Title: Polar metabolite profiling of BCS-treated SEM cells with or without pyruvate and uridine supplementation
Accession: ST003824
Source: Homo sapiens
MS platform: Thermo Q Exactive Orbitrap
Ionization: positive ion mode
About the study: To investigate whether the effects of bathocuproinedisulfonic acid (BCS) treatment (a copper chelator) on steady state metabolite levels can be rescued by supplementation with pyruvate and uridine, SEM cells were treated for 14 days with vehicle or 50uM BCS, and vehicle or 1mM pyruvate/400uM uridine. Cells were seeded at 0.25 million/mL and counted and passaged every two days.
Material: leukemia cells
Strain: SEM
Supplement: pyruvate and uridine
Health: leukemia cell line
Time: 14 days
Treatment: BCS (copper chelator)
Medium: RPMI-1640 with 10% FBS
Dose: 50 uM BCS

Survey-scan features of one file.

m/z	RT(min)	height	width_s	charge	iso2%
213.087	7.14	8.9e4	16	-	-
267.108	7.14	8.4e4	7	-	-
429.999	7.14	8.1e4	7	-	-
792.933	7.14	8.0e4	7	-	-
127.039	7.14	7.7e4	7	-	-
552.052	7.14	7.6e4	6	-	-
574.126	7.14	7.1e4	9	-	-
601.333	7.14	6.6e4	7	-	-
227.102	7.14	6.2e4	8	-	-
195.076	7.14	5.7e4	7	-	-
380.089	7.14	5.0e4	7	-	-
188.091	7.14	4.3e4	12	-	-
253.179	7.14	4.2e4	39	-	-
196.097	7.14	4.2e4	9	-	-
189.087	7.17	5.7e5	9	-	-
158.045	7.17	3.4e5	9	-	-
261.144	7.17	3.0e5	9	-	-
205.081	7.17	2.9e5	7	-	-
653.100	7.17	2.9e5	9	1	-
559.994	7.17	2.7e5	10	1	50
754.977	7.17	2.5e5	7	1	-
157.060	7.17	2.5e5	9	-	-
198.087	7.17	2.4e5	9	-	-
191.102	7.17	2.3e5	10	-	-
164.091	7.17	2.1e5	12	-	-
167.081	7.17	2.0e5	10	-	-
171.076	7.17	2.0e5	12	-	-
250.050	7.17	1.6e5	72	-	-
258.108	7.17	1.5e5	9	-	-
160.097	7.17	1.4e5	18	-	-
325.063	7.17	1.4e5	7	-	-
188.055	7.17	1.2e5	9	-	-
433.107	7.17	1.2e5	7	-	-
162.076	7.17	1.2e5	9	-	-
144.065	7.17	1.1e5	10	-	-
346.053	7.17	1.0e5	7	-	-
274.079	7.17	1.0e5	6	-	-
387.101	7.17	1.0e5	12	-	-
173.092	7.17	9.6e4	9	-	-
202.071	7.17	9.3e4	19	-	-
244.080	7.17	8.9e4	12	-	-
297.068	7.17	8.8e4	7	-	-
276.070	7.17	8.8e4	9	-	-
218.065	7.17	8.6e4	12	-	-
142.086	7.17	8.2e4	45	-	-
486.062	7.17	8.1e4	6	-	-
126.055	7.17	8.0e4	12	-	-
413.006	7.17	7.4e4	6	-	-
176.037	7.17	7.1e4	7	-	-
335.014	7.17	6.9e4	6	-	-
187.071	7.17	6.2e4	7	-	-
371.190	7.17	5.9e4	6	-	-
183.029	7.17	5.4e4	19	-	-
220.118	7.17	4.8e4	9	-	-
202.107	7.17	3.9e4	11	-	-
114.055	7.17	3.7e4	14	-	-
303.081	7.19	5.4e5	9	-	-
172.060	7.19	5.3e5	16	1	-
168.011	7.19	3.4e5	12	-	-
256.092	7.19	3.3e5	10	-	-
187.107	7.19	3.3e5	9	-	-
194.048	7.19	3.2e5	10	-	-
319.019	7.19	2.9e5	9	-	-
123.096	7.19	2.7e5	12	-	-
199.071	7.19	2.5e5	9	-	-
128.034	7.19	1.7e5	9	-	-
101.107	7.19	1.4e5	34	-	-
348.993	7.19	1.4e5	6	-	-
259.092	7.19	1.4e5	12	-	-
141.066	7.19	1.3e5	12	-	-
299.084	7.19	1.1e5	16	-	-
334.159	7.19	1.1e5	6	-	-
234.097	7.19	1.1e5	77	-	-
258.097	7.19	9.7e4	7	-	-
76.088	7.19	6.8e4	9	-	-
181.060	7.19	6.0e4	7	-	-
151.111	7.19	5.7e4	71	-	-
218.102	7.19	5.6e4	10	-	-
278.086	7.19	5.6e4	36	-	-
151.050	7.19	5.0e4	6	-	-
324.038	7.19	4.4e4	6	-	-
155.010	7.22	3.5e5	7	-	-
124.087	7.22	3.0e5	25	-	-
217.118	7.22	2.5e5	12	-	-
320.077	7.22	2.5e5	7	-	-
207.062	7.22	2.5e5	10	-	-
538.004	7.22	2.2e5	9	-	-
288.070	7.22	2.0e5	9	-	-
183.076	7.22	1.6e5	10	-	-
146.081	7.22	1.4e5	10	-	-
127.050	7.22	1.2e5	13	-	-
418.960	7.22	1.1e5	12	-	-
250.999	7.22	1.1e5	132	-	-
155.081	7.22	9.5e4	10	-	-
176.992	7.22	8.8e4	7	-	-
112.039	7.22	8.7e4	18	-	-
215.102	7.22	6.4e4	10	-	-
140.070	7.22	5.1e4	13	-	-
171.101	7.22	5.1e4	65	-	-
299.118	7.22	4.5e4	10	-	-
